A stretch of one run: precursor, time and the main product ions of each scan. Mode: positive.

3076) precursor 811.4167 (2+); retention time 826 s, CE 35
666.0564:18 680.1154:83 681.1136:15 722.6872:18 723.4304:5 727.5957:4 736.2971:100 737.0021:99 738.0262:5 788.1155:36 789.0825:8 792.8248:6 793.6484:14 801.7506:13 994.4402:5 1065.4810:12 1066.5551:7 1164.5203:27 1165.4656:15 1166.4762:5 1221.5659:12 1222.6002:8

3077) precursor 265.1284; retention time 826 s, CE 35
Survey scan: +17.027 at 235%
175.1556:7 179.0457:11 191.1632:9 193.0797:3 201.0838:3 205.0748:9 206.1803:3 207.1323:3 209.0318:4 214.0431:9 218.9380:14 221.0202:16 223.1141:5 224.0249:8 235.1035:36 237.1264:5 242.0539:9 246.9956:31 249.0417:100 250.0147:22 250.9911:7 256.2681:19

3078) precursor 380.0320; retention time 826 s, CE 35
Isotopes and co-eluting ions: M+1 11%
310.0587:2 311.1553:12 311.9719:100

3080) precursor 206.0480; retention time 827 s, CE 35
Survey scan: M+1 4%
160.0203:100 188.0972:2

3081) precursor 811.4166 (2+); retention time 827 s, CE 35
665.7941:7 666.5142:8 680.0885:44 681.0165:11 722.3643:6 723.0872:7 727.6271:4 736.5960:100 737.5635:16 788.1247:18 789.0519:5 793.2916:8 794.2173:4 802.0184:5 994.4571:4 1065.5081:7 1066.4524:5 1164.4799:16 1165.5105:10 1166.6132:3 1221.5527:6 1222.5890:4

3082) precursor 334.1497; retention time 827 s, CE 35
137.1245:91 201.1534:6 229.1975:14 232.0440:4 245.1446:12 245.9542:5 249.9719:6 250.8905:13 259.0500:4 263.0823:9 270.1176:6 274.0365:3 281.1222:100 287.7180:10 288.3261:9 290.1533:8 292.9718:7 305.7899:8 315.9587:41 317.0313:5 318.0875:7 327.3961:5

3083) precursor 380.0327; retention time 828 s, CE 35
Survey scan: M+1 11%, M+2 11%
310.0021:3 311.1879:14 311.9565:100

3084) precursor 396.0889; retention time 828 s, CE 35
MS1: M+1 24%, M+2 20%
160.0869:3 177.0141:27 209.0137:4 267.0201:12 305.9876:100 338.0080:1 348.2158:1 349.9940:4 355.0432:3 378.0448:1

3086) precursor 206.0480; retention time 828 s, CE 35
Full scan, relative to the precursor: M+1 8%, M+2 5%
160.0272:100 187.9224:3

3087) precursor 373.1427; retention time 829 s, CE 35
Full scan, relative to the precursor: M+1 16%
119.1249:3 151.1406:61 160.0222:3 168.0680:100 205.9856:28 357.0210:1

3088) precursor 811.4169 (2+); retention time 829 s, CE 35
666.0097:13 666.9070:3 679.8220:28 680.5231:25 722.6598:12 728.0729:4 736.5644:100 737.4965:17 788.1089:17 789.0045:5 793.0857:7 793.8906:4 802.0678:5 994.3928:3 995.4289:3 1065.4594:7 1066.5023:3 1164.5812:19 1165.5652:9 1166.4969:3 1221.6094:5 1222.5382:4

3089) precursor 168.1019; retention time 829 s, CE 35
151.0884:100

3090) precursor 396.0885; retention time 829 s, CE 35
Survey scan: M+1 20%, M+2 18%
160.0963:3 177.0352:25 209.0281:4 230.9679:1 267.0898:12 305.9937:100 338.0805:2 348.1748:1 350.0802:3 355.0988:4 377.9908:2

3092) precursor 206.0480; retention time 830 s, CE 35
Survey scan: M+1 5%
160.0432:100 188.0876:2

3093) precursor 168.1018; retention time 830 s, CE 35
151.0897:100

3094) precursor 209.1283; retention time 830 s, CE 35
97.0011:1 131.0880:1 134.8929:1 150.1102:2 153.0582:3 156.8668:2 161.1603:3 163.0701:54 164.0737:1 164.9686:1 166.1624:3 166.9402:2 167.9245:2 173.0731:1 176.9421:2 181.1556:4 188.1404:5 191.0482:52 192.0954:19 193.0106:100 194.9901:4 206.9700:1

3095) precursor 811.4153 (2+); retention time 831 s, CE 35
308.2230:5 665.7661:13 666.5040:13 680.0458:81 681.0251:15 722.6492:23 727.6794:5 736.3079:99 737.0092:100 737.9489:5 788.1244:32 789.0162:6 793.6362:11 801.6708:10 994.4268:7 1065.4625:13 1066.4973:5 1164.5447:29 1165.5137:15 1166.5776:6 1221.5432:10 1222.5503:8

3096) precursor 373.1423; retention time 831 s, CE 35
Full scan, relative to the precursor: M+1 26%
151.1635:71 160.0950:5 166.0846:1 168.1624:100 181.0748:1 192.1210:1 206.0232:35 254.2126:4 259.0772:1 283.1632:2 284.9252:4 286.7506:2 294.9019:1 298.2802:3 308.8876:2 315.0565:1 327.0625:6 328.8798:3 332.0581:2 355.1416:13 356.2456:2 357.0745:19

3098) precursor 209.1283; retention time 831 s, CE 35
98.9266:1 109.0735:2 139.1715:2 149.1681:2 151.0974:2 152.9748:7 161.0783:3 162.0633:5 163.1519:42 164.0590:3 167.1497:3 168.0634:4 177.1807:2 181.1925:4 185.7965:2 188.0414:7 191.0418:56 192.0864:21 192.9921:100 194.0394:2 194.9520:3 197.1913:2

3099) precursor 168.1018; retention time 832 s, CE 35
151.1013:100

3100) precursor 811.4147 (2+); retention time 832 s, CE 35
665.8336:13 666.5585:13 679.8094:42 680.4454:44 681.3046:7 722.6341:17 727.7239:8 736.2727:79 737.0096:100 737.9245:6 787.8954:15 788.5192:14 792.9490:6 793.6566:9 801.7873:9 994.4516:7 1065.4946:10 1066.4769:8 1164.5385:22 1165.4888:17 1221.5398:13 1222.6840:8

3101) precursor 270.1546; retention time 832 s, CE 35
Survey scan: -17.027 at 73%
152.1876:4 154.1429:5 167.9995:4 176.0571:5 182.1658:7 185.1633:4 200.0554:4 203.7835:10 205.9488:6 210.7937:4 220.0434:4 221.9112:4 225.0796:7 226.1468:16 229.0730:18 238.2987:17 242.0601:38 250.2033:9 252.3120:47 253.0525:100 254.0336:4 255.0499:4

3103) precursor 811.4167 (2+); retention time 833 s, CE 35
308.2299:3 666.1111:10 680.0836:50 680.9980:9 722.6973:13 723.4615:3 728.4169:4 736.6204:100 737.4909:24 787.8116:12 788.5084:13 793.2213:3 794.1229:5 801.7387:6 994.4519:5 1065.4728:6 1066.6592:4 1164.5502:16 1165.5413:12 1166.5815:3 1221.5496:5 1222.5686:6

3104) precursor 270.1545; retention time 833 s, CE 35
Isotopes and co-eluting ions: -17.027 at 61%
150.0896:4 152.1171:4 156.0616:8 182.0684:5 201.1451:3 204.0911:13 206.0403:13 210.1363:6 213.1189:10 224.0285:16 225.1589:12 227.1944:12 228.9764:40 234.1772:4 237.0751:5 239.9191:7 242.0200:50 243.0087:7 250.0588:12 252.9999:100 253.9678:16 254.9978:20

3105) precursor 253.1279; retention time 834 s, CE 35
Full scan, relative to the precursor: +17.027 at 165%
91.0035:100 127.0988:12 145.0550:24 162.9398:65 182.1843:15 188.8514:17 195.1037:9 197.0943:16 199.0596:13 207.1299:44 208.1943:46 211.0877:9 211.9835:14 216.9808:31 221.1417:9 225.1502:11 229.8824:13 235.0784:100 235.9947:13 236.9709:67 244.0999:33 244.7230:14

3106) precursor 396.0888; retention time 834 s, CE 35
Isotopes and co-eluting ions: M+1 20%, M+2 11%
160.1241:3 176.9875:23 208.9669:4 267.0649:12 306.0367:100 338.0369:2 348.0870:1 355.0853:3

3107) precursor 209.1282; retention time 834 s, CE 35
139.1228:3 147.1634:1 149.1171:2 150.1481:2 153.1347:5 161.0054:2 162.1220:3 163.1102:20 164.2028:3 165.1476:3 167.1797:4 167.9953:4 177.0639:4 179.1159:1 181.0246:7 184.1984:2 191.0516:57 192.1813:27 192.9927:100 193.9985:1 195.0993:3 196.8161:2

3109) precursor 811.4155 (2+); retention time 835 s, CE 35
666.1277:14 667.0331:2 680.1065:47 681.0203:8 722.6801:14 723.6559:4 727.6284:6 736.6021:100 737.4865:20 787.8610:9 788.5797:12 792.8571:2 793.5240:7 801.7050:7 994.4212:4 1065.4911:8 1066.5566:4 1164.5322:15 1165.5505:10 1166.5947:3 1221.4780:6 1222.5916:5

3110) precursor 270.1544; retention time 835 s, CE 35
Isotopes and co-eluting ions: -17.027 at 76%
182.0379:2 198.9889:2 204.1685:2 205.9786:1 210.1845:1 214.1897:2 224.1988:3 225.2421:1 226.1597:3 227.1784:2 228.2831:1 229.0682:4 233.2360:1 234.2615:1 241.9471:6 247.1000:1 252.1774:13 252.9787:100 254.0884:2 255.0401:1 261.2669:2

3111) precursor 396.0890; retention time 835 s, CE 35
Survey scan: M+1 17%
160.0414:4 177.1040:25 209.0532:3 267.0963:12 288.1407:1 306.0217:100 337.9315:2 355.1206:3

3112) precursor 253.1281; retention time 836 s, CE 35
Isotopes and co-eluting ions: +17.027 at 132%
90.9969:49 120.1385:87 127.0412:5 145.1106:19 151.0729:8 157.1357:4 163.1340:34 182.0855:11 188.8402:5 192.9102:6 197.1710:14 199.1869:20 207.0664:23 208.1449:42 212.1438:16 216.9639:16 221.1361:4 224.9684:8 235.1174:100 236.8533:57 238.2098:4 244.1258:25

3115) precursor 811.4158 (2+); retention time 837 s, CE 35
308.2376:3 665.7911:7 666.5147:7 679.7852:24 680.3912:22 681.0368:7 722.6421:13 727.7639:5 736.6238:100 737.5600:15 788.0825:17 788.9077:3 792.9161:5 793.6807:6 802.1032:5 994.3835:3 1065.4072:7 1066.4513:4 1164.5166:15 1165.5476:9 1221.5278:6 1222.5991:5

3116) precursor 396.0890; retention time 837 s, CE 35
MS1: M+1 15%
160.0722:4 177.0644:24 209.0746:4 266.9800:12 306.0878:100 338.0781:2 354.9620:3 378.0780:1

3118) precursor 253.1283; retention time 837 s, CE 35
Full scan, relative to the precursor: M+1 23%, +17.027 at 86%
73.0741:8 91.0805:42 136.0603:7 145.0732:16 151.0345:10 163.0140:41 181.9677:8 197.2528:16 199.0989:10 207.0122:27 208.1436:33 208.9997:6 211.0647:5 211.9722:24 217.1082:12 223.1434:6 225.0643:9 230.0723:5 235.0552:100 236.1654:12 236.9727:54 243.8952:17

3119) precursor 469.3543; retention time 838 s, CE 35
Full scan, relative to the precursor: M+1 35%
307.1226:100 308.3633:7 321.1584:8 334.9933:16 337.0434:6 340.2775:9 352.2309:5 379.0685:9 380.8783:8 385.8851:8 405.1381:6 409.1794:7 420.7355:5 422.9398:14 423.8807:11 424.7340:9 428.0575:5 439.8056:6 446.9464:6 451.1192:68 452.1800:17 456.8411:9

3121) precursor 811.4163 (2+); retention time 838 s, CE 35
308.2126:3 666.0616:12 680.0765:47 681.0382:10 722.6112:14 723.5517:3 727.6384:4 736.5605:100 737.4656:18 787.8952:10 788.5978:14 793.2299:7 793.9869:4 801.6652:5 994.3969:4 1065.4307:7 1066.5471:4 1164.4490:17 1165.5364:11 1166.5646:3 1221.5125:7 1222.5872:4

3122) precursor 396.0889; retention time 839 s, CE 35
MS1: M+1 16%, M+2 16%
160.0358:3 177.1128:25 209.0302:4 266.9619:12 288.0429:1 306.0634:100 338.1210:1 355.0309:3

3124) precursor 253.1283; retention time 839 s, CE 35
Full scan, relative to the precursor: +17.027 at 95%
90.9810:61 120.0847:88 145.0604:39 151.0993:10 162.8579:57 169.0622:9 182.0856:23 188.9210:14 197.2195:25 198.9600:15 206.9978:59 208.0967:58 209.2493:16 211.1316:10 212.0855:24 217.1567:19 221.1720:17 224.8869:28 235.0705:100 236.1547:18 237.0003:74 238.0181:10

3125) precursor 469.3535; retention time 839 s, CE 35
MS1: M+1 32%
290.2459:10 307.2056:100 318.2065:6 322.2679:8 335.0153:20 340.0705:7 362.7688:6 365.1100:14 379.2022:13 381.0726:12 386.4547:7 394.2088:7 395.2122:7 405.2226:6 406.9988:6 422.9751:10 432.9621:13 447.1176:6 451.1056:82 451.9926:25 452.9987:12 453.9971:6

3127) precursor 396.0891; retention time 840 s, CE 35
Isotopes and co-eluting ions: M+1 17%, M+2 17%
160.0793:4 177.0445:25 209.0068:4 231.0895:1 267.0717:14 306.0277:100 337.9982:1 355.1085:2

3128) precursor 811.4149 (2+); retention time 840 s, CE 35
308.1765:2 666.0666:11 680.1008:47 681.0214:10 722.6251:10 723.4984:3 727.7493:5 736.5990:100 737.4811:18 788.1643:17 789.0693:4 793.2302:7 793.8990:3 801.6395:7 994.4719:3 1065.4446:6 1066.5061:4 1164.5220:15 1165.5332:11 1166.5681:3 1221.5007:7 1222.5729:4

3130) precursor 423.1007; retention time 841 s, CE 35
294.0718:100 348.0964:7 405.1128:2

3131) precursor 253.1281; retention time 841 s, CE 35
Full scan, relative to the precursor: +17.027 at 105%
74.1084:33 90.9894:65 145.0999:32 151.1419:11 163.0366:69 182.0768:45 189.0654:35 197.1860:25 199.1155:13 207.1048:50 208.1973:43 211.0926:13 211.9410:28 217.2015:20 220.9539:16 225.1827:21 229.8747:16 235.0593:100 236.0671:13 236.9865:80 244.0347:46 244.7708:13

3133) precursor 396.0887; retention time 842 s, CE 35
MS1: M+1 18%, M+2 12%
160.1464:4 177.0960:24 208.9594:3 267.0721:13 306.0166:100 338.0099:2 355.1862:3

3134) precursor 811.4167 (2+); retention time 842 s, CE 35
308.1523:5 666.1168:18 679.7610:39 680.5236:49 722.6552:24 727.6314:8 736.3304:97 737.0190:100 738.0194:6 787.8157:19 788.4898:15 793.1843:13 793.8685:6 801.7272:11 994.4744:6 1065.4943:12 1066.5422:7 1164.5491:28 1165.5338:15 1166.4890:6 1221.5452:10 1222.5720:10

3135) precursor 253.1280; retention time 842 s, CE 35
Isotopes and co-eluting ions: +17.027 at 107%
73.0768:7 85.1116:7 127.1243:8 144.9500:16 151.0994:9 162.9606:47 169.1425:11 182.1032:52 188.9897:23 193.1356:5 197.0548:22 199.0431:12 207.0309:41 208.1673:38 209.0275:8 212.1364:21 216.9703:16 221.0441:14 225.1889:16 235.0957:76 236.8017:100 244.1189:23

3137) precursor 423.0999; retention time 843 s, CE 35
277.1148:1 294.0531:100 348.0725:7 405.0927:3

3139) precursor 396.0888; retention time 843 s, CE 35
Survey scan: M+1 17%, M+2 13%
160.0551:3 177.0298:26 209.0714:5 267.0619:14 306.0432:100 338.0198:2 355.0049:3

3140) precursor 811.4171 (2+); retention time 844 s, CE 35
665.8037:9 666.5214:12 679.8350:42 680.5341:49 722.6750:22 727.8028:7 728.4864:5 736.3261:89 737.0141:100 788.1125:31 789.0474:6 793.1771:10 794.0286:10 801.6426:10 994.4719:6 1065.4471:13 1066.5162:6 1164.5225:23 1165.5818:16 1166.6968:6 1221.5660:11 1222.5399:8

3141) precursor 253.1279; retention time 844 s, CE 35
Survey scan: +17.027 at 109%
85.0540:5 91.0658:30 120.0288:7 136.1179:12 141.0864:7 151.1613:27 162.9635:34 180.1130:10 182.0575:42 188.9371:23 197.1593:26 199.1001:16 207.2565:38 208.1748:36 211.1586:17 212.0937:16 216.8741:12 221.2386:7 225.1018:20 235.1298:100 236.9953:95 243.9837:38

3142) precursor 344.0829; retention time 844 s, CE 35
103.0762:5 130.0834:2 132.1561:1 149.0467:54 160.1031:6 161.1184:3 166.0973:2 178.0832:77 179.0058:100 305.8611:1 326.1571:1

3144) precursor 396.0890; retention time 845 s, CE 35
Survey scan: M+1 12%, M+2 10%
160.0753:3 177.0883:25 209.0164:4 267.0418:12 306.0605:100 338.0798:2 348.0661:1 355.1341:3

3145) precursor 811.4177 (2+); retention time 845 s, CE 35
666.0613:19 666.8659:5 679.8259:46 680.5034:50 681.4393:4 722.6188:21 728.1323:6 736.2983:88 737.0128:100 787.8718:16 788.5694:18 793.1048:12 793.9174:6 802.0911:9 994.4265:6 1065.4548:12 1066.5096:8 1164.5605:27 1165.5743:17 1166.5623:6 1221.5361:9 1222.6190:9

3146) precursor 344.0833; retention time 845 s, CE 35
103.0781:5 130.1602:2 132.0682:1 149.0264:45 160.0516:4 161.0811:3 166.1888:2 178.0096:60 179.0988:100 305.8153:1

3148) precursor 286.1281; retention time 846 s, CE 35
104.9996:4 106.0647:100 117.1361:5 119.1138:4 122.1270:4 147.0081:4 154.9130:3 163.0454:30 164.0152:12 165.0996:39 197.1634:20 223.9898:5 225.2362:4 240.1848:9 242.2332:3 243.1945:4 244.1501:4 244.9805:4 250.2188:5 268.1414:30 269.0446:4 270.9903:5

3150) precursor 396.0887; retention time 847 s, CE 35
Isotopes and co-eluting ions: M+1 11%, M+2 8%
160.0849:3 177.0531:26 209.1121:3 267.0533:15 306.0415:100 338.0605:2 348.1907:1 355.0973:3

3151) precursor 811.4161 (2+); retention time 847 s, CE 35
308.2350:3 665.7849:11 666.6048:9 679.7963:32 680.4955:63 722.6371:30 728.0587:6 736.3143:73 737.0234:100 738.0027:5 788.1701:28 788.9082:9 793.5955:14 794.4730:4 801.7769:11 1065.5037:15 1066.5261:8 1164.5300:23 1165.5001:19 1166.5692:6 1221.5930:10 1222.6213:9

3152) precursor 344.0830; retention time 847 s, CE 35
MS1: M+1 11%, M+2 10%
103.1205:5 130.0395:1 130.9848:1 149.1152:49 160.0332:3 161.1016:3 165.9770:2 178.0767:65 179.0424:100 279.7041:2

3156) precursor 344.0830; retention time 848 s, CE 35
102.9962:5 131.0988:1 149.0315:48 160.1060:5 161.0701:3 166.1512:1 178.0787:68 179.0144:100

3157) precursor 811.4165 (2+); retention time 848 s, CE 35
665.9239:20 666.8015:6 679.7939:45 680.5710:51 722.6243:18 723.6062:7 727.8062:6 736.3764:98 737.1065:100 787.8364:10 788.4767:19 789.1190:6 793.1169:13 794.0450:6 801.7397:12 994.4500:7 1065.4696:14 1066.5704:8 1164.5293:27 1165.5435:16 1221.5015:9 1222.5619:7

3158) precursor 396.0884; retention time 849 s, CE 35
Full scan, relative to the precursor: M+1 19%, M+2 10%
143.0880:1 160.1444:4 176.9948:23 209.0313:3 265.0519:1 266.1476:3 267.0254:16 306.0526:100 338.0698:1 355.1049:4 378.1626:1

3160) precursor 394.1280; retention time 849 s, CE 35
162.1474:3 230.0058:7 247.1671:4 248.0343:13 265.0708:100 302.2269:1 319.0450:5 330.2891:6 376.1911:2

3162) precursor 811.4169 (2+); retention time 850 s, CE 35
666.0501:21 679.7979:34 680.5356:49 722.3545:10 723.0623:13 727.5726:5 736.3397:100 737.0530:94 737.9567:6 788.0955:29 789.0659:8 793.2119:13 794.1023:8 801.7058:11 994.4463:6 1065.5112:11 1066.5461:6 1164.5801:23 1165.6041:19 1166.6675:6 1221.4653:10 1222.5359:9

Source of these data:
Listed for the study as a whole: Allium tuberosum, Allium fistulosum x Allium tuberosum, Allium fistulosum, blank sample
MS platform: LTQ-FT (Thermo Fisher Scientific)
Sample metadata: organism: Allium fistulosum x Allium tuberosum; tissue: leaf; cultivar: Nakamidori
Project: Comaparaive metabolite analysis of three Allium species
